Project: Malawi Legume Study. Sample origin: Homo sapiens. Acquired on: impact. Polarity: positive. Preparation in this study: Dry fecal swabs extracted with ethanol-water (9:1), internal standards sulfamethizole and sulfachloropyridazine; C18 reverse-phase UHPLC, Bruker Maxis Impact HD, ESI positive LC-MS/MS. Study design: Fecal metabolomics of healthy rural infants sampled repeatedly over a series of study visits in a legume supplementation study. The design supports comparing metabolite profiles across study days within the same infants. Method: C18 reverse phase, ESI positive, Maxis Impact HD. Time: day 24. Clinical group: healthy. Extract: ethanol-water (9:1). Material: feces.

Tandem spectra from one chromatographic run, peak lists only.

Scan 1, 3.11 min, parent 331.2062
LARGE (over 30%): m/z 149.060 331.210
MEDIUM (10 to 30%): m/z 329.190
SMALL (up to 10%): m/z 95.012 105.067 113.060 120.048 147.074 150.058 157.079 173.069 173.998 186.026 197.012 208.095 219.015 222.938 232.059 235.086 245.047 255.123 268.071 280.103 287.047 296.065 305.045 308.194 315.119

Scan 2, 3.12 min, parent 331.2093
LARGE (over 30%): m/z 149.060 331.211
MEDIUM (10 to 30%): m/z 150.060 329.194
SMALL (up to 10%): m/z 75.045 105.032 137.064 159.884 164.986 176.111 181.019 182.098 197.041 201.049 205.037 207.101 209.958 227.086 237.077 238.896 242.099 244.099 258.083 276.062 287.052 288.066 289.084 297.027

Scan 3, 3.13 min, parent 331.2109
LARGE (over 30%): m/z 149.060 331.208
SMALL (up to 10%): m/z 93.064 121.028 125.131 136.932 149.031 150.050 150.067 164.070 183.070 207.129 210.065 218.043 228.928 247.025 260.994 271.130 285.041 295.048 296.132 303.746 306.889 307.881 312.214 315.194 329.191 329.241

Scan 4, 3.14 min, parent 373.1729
LARGE (over 30%): m/z 373.173
MEDIUM (10 to 30%): m/z 149.060 181.137 204.065 267.712 339.003 358.005 371.162
SMALL (up to 10%): m/z 115.110 123.085 124.015 183.957 190.083 197.126 205.016 206.079 255.074 262.151 270.174 270.936 279.078 299.249 302.970 324.885 331.965 336.952 337.997 371.671

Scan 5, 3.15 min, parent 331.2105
LARGE (over 30%): m/z 149.060 331.209
SMALL (up to 10%): m/z 91.054 103.048 108.080 118.031 121.099 123.043 131.078 133.077 150.061 177.127 180.992 203.034 207.045 226.103 251.002 253.919 273.098 284.091 285.165 291.218 303.196 312.996 313.192 315.120 329.169 329.196

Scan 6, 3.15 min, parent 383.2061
LARGE (over 30%): m/z 259.135 383.210
MEDIUM (10 to 30%): m/z 164.070 186.104 214.129 246.125 313.216 359.258
SMALL (up to 10%): m/z 124.039 178.019 180.102 186.089 189.058 195.907 201.122 206.998 223.117 253.009 254.919 255.077 276.125 284.144 303.088 319.136 328.164 364.170 370.010 381.438

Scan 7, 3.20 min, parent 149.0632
LARGE (over 30%): m/z 105.033 149.060
MEDIUM (10 to 30%): m/z 81.052
SMALL (up to 10%): m/z 77.040 102.947 106.845 109.073 121.021 122.020 128.070 147.034

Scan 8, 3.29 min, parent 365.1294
LARGE (over 30%): m/z 82.065 117.091 137.057 139.923 140.067 155.103 175.119 185.032 194.979 233.072 238.033 245.121 267.050 270.199 277.153 283.053 297.000 298.135 315.139 317.020 321.030 330.065 331.859 346.071 351.080 358.937 363.197 363.272

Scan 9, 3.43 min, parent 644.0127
LARGE (over 30%): m/z 644.013
MEDIUM (10 to 30%): m/z 566.069
SMALL (up to 10%): m/z 143.099 147.066 163.058 179.011 218.114 244.078 270.836 329.072 331.950 343.877 366.055 377.151 382.071 490.179 513.063 515.226 546.059 548.011 563.621 596.170 623.266 638.190 640.987 641.028 641.359 641.993

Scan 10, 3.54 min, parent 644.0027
LARGE (over 30%): m/z 644.007
MEDIUM (10 to 30%): m/z 276.000 336.995 393.164 529.015 554.548 604.995 641.331 641.370
SMALL (up to 10%): m/z 115.087 140.044 147.048 177.025 212.886 219.135 224.128 274.905 276.193 365.135 465.440 482.666 489.096 505.053 510.099 542.997 600.910 616.258 641.016

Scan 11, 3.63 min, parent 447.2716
LARGE (over 30%): m/z 447.270
MEDIUM (10 to 30%): m/z 376.727 445.235
SMALL (up to 10%): m/z 112.991 129.065 138.092 139.074 140.069 149.059 166.086 211.148 213.112 217.061 229.124 233.998 238.943 250.939 259.100 285.062 317.113 351.713 360.111 374.692 393.102 406.306 431.222 439.763 445.192

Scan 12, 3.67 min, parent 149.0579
LARGE (over 30%): m/z 149.060
MEDIUM (10 to 30%): m/z 105.033
SMALL (up to 10%): m/z 117.011 122.021 128.024 130.092 136.040 139.017

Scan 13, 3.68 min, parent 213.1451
LARGE (over 30%): m/z 213.147
SMALL (up to 10%): m/z 142.075 143.998 149.129 163.034 186.056 190.009

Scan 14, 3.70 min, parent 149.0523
LARGE (over 30%): m/z 102.123 105.034 122.018 132.075

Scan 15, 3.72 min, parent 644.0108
LARGE (over 30%): m/z 644.010
MEDIUM (10 to 30%): m/z 167.071 282.161 353.072 361.069 409.062 449.137 540.277 578.121
SMALL (up to 10%): m/z 137.057 182.083 206.104 220.018 234.886 242.942 265.060 274.067 289.099 313.206 356.018 371.978 400.991 477.017 523.131 530.603 550.819 551.120 575.721

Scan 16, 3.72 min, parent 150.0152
LARGE (over 30%): m/z 95.049 105.032 119.016 132.006 150.013

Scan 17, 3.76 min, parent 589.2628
LARGE (over 30%): m/z 343.166
MEDIUM (10 to 30%): m/z 344.168
SMALL (up to 10%): m/z 164.068 211.123 212.129 225.140 255.114 269.134 283.143 284.150 344.115 345.178 464.223 465.223 466.228 467.239 468.252 587.282

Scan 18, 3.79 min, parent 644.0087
LARGE (over 30%): m/z 644.012
MEDIUM (10 to 30%): m/z 471.032 481.068
SMALL (up to 10%): m/z 128.066 140.041 219.037 224.929 295.213 297.203 300.922 314.015 329.127 345.057 356.989 370.929 385.128 395.930 402.217 465.841 520.948 550.065 560.965 566.252 583.371 597.831 599.087 608.790 641.000

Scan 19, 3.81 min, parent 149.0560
LARGE (over 30%): m/z 105.034 149.060
MEDIUM (10 to 30%): m/z 130.089
SMALL (up to 10%): m/z 98.038 127.001 131.002 131.990

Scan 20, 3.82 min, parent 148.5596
LARGE (over 30%): m/z 105.034 130.966 136.053
MEDIUM (10 to 30%): m/z 132.002

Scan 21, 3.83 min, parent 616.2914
LARGE (over 30%): m/z 170.970 182.973 204.975 206.968 212.916 227.923 228.907 243.945 245.939 246.920 247.937 263.947 265.949 269.940 274.933 287.942 290.941 329.957 331.954 365.148 393.972 411.965 413.976 423.081 432.022 477.984 540.011 558.018

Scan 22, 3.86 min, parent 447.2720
LARGE (over 30%): m/z 447.279
MEDIUM (10 to 30%): m/z 155.064 157.108 244.041 352.016 387.186 444.289 445.221
SMALL (up to 10%): m/z 127.040 166.873 215.074 249.038 256.956 257.110 267.165 278.056 291.184 304.140 309.199 336.882 348.000 359.664 385.100 395.312 409.051 426.254 426.976 438.222

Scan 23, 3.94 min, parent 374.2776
LARGE (over 30%): m/z 355.265 356.265
SMALL (up to 10%): m/z 81.069 105.069 107.085 119.082 131.087 143.087 145.100 157.101 158.107 167.107 173.131 175.146 193.126 199.129 199.151 201.164 202.131 205.122 213.165 239.177 241.199 245.152 247.175 299.205 357.267 374.279

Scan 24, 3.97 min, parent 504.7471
LARGE (over 30%): m/z 279.039 335.028 493.242 493.743
MEDIUM (10 to 30%): m/z 355.270 484.231 494.241
SMALL (up to 10%): m/z 95.086 123.050 133.108 158.996 161.131 170.995 173.138 189.009 224.062 261.026 288.946 353.044 395.044 413.062 451.229 452.294 484.440 484.921 489.314 494.748 504.744

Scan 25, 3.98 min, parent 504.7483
LARGE (over 30%): m/z 279.039 335.028 493.237 493.741 494.247
MEDIUM (10 to 30%): m/z 119.087 261.034 273.057 355.267 356.273 504.743
SMALL (up to 10%): m/z 84.071 98.096 105.066 107.034 133.051 136.062 177.024 193.002 275.209 337.105 368.042 373.278 413.061 448.181 484.240 492.762 492.996

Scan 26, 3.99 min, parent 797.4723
LARGE (over 30%): m/z 163.058 419.325 437.340 455.354
MEDIUM (10 to 30%): m/z 97.106 133.103 141.023 145.049 177.166 187.110 190.873 193.158 205.158 233.196 239.184 267.212 355.264 408.342 420.336 423.372 438.348 441.367 456.351 457.371 477.997 591.329 629.211 719.256

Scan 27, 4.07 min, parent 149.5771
LARGE (over 30%): m/z 101.004 105.034 116.986

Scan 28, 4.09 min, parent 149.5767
LARGE (over 30%): m/z 105.035 128.025
MEDIUM (10 to 30%): m/z 116.004 121.075

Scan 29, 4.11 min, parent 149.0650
LARGE (over 30%): m/z 104.009 105.035 110.989

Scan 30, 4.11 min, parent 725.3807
LARGE (over 30%): m/z 208.098
MEDIUM (10 to 30%): m/z 262.078 274.114 331.160 343.168 387.091 591.308
SMALL (up to 10%): m/z 112.098 224.089 275.111 278.137 294.132 299.144 311.127 316.959 333.181 417.218 492.584 552.753 567.508 611.084 623.161 645.770 681.286 688.279 690.384 706.386 707.417

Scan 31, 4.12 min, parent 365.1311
LARGE (over 30%): m/z 365.136
MEDIUM (10 to 30%): m/z 125.085 159.016 288.145 345.180
SMALL (up to 10%): m/z 85.028 105.073 117.077 134.098 162.088 168.093 168.980 176.898 195.041 198.859 233.105 245.094 282.951 286.125 293.211 295.127 301.160 325.094 334.099 335.224 339.227 343.132 343.183

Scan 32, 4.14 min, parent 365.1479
LARGE (over 30%): m/z 119.049 133.101 146.901 147.116 148.072 163.071 166.088 167.091 173.022 182.075 221.103 233.168 267.154 309.108 313.002 325.026 325.144 329.103 337.207 343.158 346.155 347.179 358.822 360.191

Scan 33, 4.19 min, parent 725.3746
LARGE (over 30%): m/z 208.097 333.178
MEDIUM (10 to 30%): m/z 162.088 232.102 310.130 334.182 343.165 520.289 591.320
SMALL (up to 10%): m/z 131.073 140.068 194.977 264.101 286.128 292.120 323.139 344.173 345.174 354.945 437.163 478.168 501.890 521.230 594.334 611.045 622.015 630.963 631.907

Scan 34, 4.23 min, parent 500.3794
LARGE (over 30%): m/z 117.092 175.134 253.146 286.026 417.333 426.139 464.281 483.356 498.248
MEDIUM (10 to 30%): m/z 92.987 102.062 173.096 175.152 207.059 226.142 259.229 275.227 282.927 330.827 403.981 416.042 425.656 448.353 451.884 465.282 477.091 497.132 497.356

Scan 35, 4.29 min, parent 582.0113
LARGE (over 30%): m/z 80.055 89.059 102.067 124.080 133.086 155.099 177.115 221.137
MEDIUM (10 to 30%): m/z 111.073 132.161 146.094 164.102 166.089 168.108 178.117 188.107 210.121 214.911 243.152 257.813 259.817 265.102 265.169 358.947 404.206 452.253 479.025 501.948

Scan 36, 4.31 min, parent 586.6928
LARGE (over 30%): m/z 89.060 124.080 133.087 177.110 343.170 464.220 465.236
MEDIUM (10 to 30%): m/z 102.067 144.081 146.093 166.096 168.110 210.125 221.142 301.156 318.152 333.188 344.171 346.192 348.208 360.210 392.200 393.215 420.233 463.213 466.238
SMALL (up to 10%): m/z 199.134 331.167

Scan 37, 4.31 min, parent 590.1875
LARGE (over 30%): m/z 133.086 343.167 344.171 465.224
MEDIUM (10 to 30%): m/z 80.054 89.060 117.091 146.095 155.100 166.091 177.110 190.119 211.123 287.144 331.178 333.182 346.188 348.205 464.217 466.231 467.233 587.281 588.292
SMALL (up to 10%): m/z 168.109 188.103 264.918 463.208 553.992

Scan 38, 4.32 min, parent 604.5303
LARGE (over 30%): m/z 89.061 133.087 146.093 177.112
MEDIUM (10 to 30%): m/z 79.053 80.054 87.037 124.084 131.071 155.099 166.083 168.106 188.108 199.126 201.986 221.144 232.130 236.164 265.162 287.175 289.160 331.215 391.198 397.240 418.905 468.278 486.205 535.254

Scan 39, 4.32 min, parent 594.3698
LARGE (over 30%): m/z 89.059 133.087 177.115 343.167 591.317
MEDIUM (10 to 30%): m/z 102.068 146.094 221.144 344.163 394.225 592.318
SMALL (up to 10%): m/z 135.097 152.028 166.065 166.104 186.119 199.122 210.125 243.066 297.168 298.162 428.062 466.228 494.990 569.316 587.006 590.964 591.076

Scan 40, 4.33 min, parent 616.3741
LARGE (over 30%): m/z 89.058 133.085 245.936 247.934 540.000
MEDIUM (10 to 30%): m/z 102.069 124.078 146.090 155.096 168.107 177.112 190.121 208.924 212.917 221.142 225.933 243.943 254.922 274.935 288.932 311.945 331.952 393.972 413.976 455.988 475.977 477.991 558.016

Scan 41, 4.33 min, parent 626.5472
LARGE (over 30%): m/z 623.032
MEDIUM (10 to 30%): m/z 89.060 133.088 624.031
SMALL (up to 10%): m/z 80.055 102.067 117.091 124.080 155.099 168.105 177.108 188.112 190.118 210.114 221.141 232.125 245.935 247.932 290.931 339.200 393.973 415.269 416.979 477.986 478.991 541.003 541.980 625.038

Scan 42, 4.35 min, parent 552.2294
LARGE (over 30%): m/z 413.237 431.250 511.209 529.214
MEDIUM (10 to 30%): m/z 133.085 337.105 395.228 414.237 493.194 530.173 530.215 531.218
SMALL (up to 10%): m/z 102.064 124.075 155.107 199.127 201.132 287.167 298.160 308.170 381.314 397.227 432.251 449.258 494.188 512.203 532.214 550.272

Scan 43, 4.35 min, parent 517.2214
LARGE (over 30%): m/z 142.938 517.218
MEDIUM (10 to 30%): m/z 110.103 479.186
SMALL (up to 10%): m/z 133.068 133.090 155.087 185.056 203.143 223.074 227.043 227.152 254.141 259.888 300.115 325.187 343.047 358.283 371.935 392.056 404.090 443.181 466.994 470.249 472.012 486.982 497.319 515.196

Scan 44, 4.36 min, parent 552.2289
LARGE (over 30%): m/z 413.237 511.205 529.216
MEDIUM (10 to 30%): m/z 168.109 349.061 395.230 414.237 431.241 530.223
SMALL (up to 10%): m/z 89.060 102.068 124.079 133.086 172.942 177.117 221.139 259.099 301.902 396.225 397.279 449.257 493.189 494.191 495.200 512.206 513.216 531.204 547.223

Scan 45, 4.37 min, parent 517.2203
LARGE (over 30%): m/z 142.938 517.219
MEDIUM (10 to 30%): m/z 160.945 175.087 357.279 515.317
SMALL (up to 10%): m/z 110.932 117.073 122.063 133.089 164.009 194.121 196.183 204.084 210.116 230.136 234.103 351.062 356.182 395.216 397.270 403.289 406.812 449.178 488.543 500.113 501.305 515.357

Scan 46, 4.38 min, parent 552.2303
LARGE (over 30%): m/z 413.238 511.200 529.213
MEDIUM (10 to 30%): m/z 395.225 414.236 431.247 493.196 530.212 531.226
SMALL (up to 10%): m/z 80.053 124.080 145.105 267.091 349.061 383.069 395.180 396.221 432.254 449.260 494.208 495.193 511.142 512.208 529.121 534.230 547.208 548.204 552.238

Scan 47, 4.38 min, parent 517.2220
LARGE (over 30%): m/z 142.938
SMALL (up to 10%): m/z 117.053 140.069 147.081 163.005 169.027 172.953 205.115 227.121 230.117 245.106 252.843 264.064 275.207 277.184 287.139 310.187 316.140 399.314 401.337 421.209 453.998 467.122 491.650 502.239 503.331 507.668 514.313

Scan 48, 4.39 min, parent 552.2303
LARGE (over 30%): m/z 413.236 511.207 529.211
MEDIUM (10 to 30%): m/z 395.224 414.238 431.245 432.251 449.266 493.189 512.213 530.219 531.215
SMALL (up to 10%): m/z 89.059 133.087 135.116 175.146 323.147 335.046 355.366 396.229 397.237 415.251 420.651 494.195 495.200 513.198 547.223 552.231

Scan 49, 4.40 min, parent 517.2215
LARGE (over 30%): m/z 142.939 517.220
MEDIUM (10 to 30%): m/z 160.950
SMALL (up to 10%): m/z 120.988 133.094 143.936 144.933 160.061 218.137 231.113 243.148 245.012 259.108 289.126 291.147 315.181 330.122 353.200 358.285 367.138 377.923 388.014 419.311 449.269 496.657 497.279 515.115 515.283

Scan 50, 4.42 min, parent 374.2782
LARGE (over 30%): m/z 355.262 356.274 357.277
MEDIUM (10 to 30%): m/z 131.086 133.102 145.100 159.115 161.134 199.150 337.248 374.275
SMALL (up to 10%): m/z 119.086 135.120 136.114 147.116 148.122 157.089 162.134 173.118 175.148 189.163 213.163 247.167 249.201 254.196 309.265 340.241 372.264

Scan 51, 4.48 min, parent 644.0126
LARGE (over 30%): m/z 644.014
MEDIUM (10 to 30%): m/z 89.061 133.087 165.092 177.015 210.115 268.085 291.138 337.104 338.123 466.058 510.564 518.242 534.724 535.245
SMALL (up to 10%): m/z 265.024 344.284 347.161 401.933 455.114 472.261 502.228 532.134 535.039 541.022 620.030 622.023 627.227
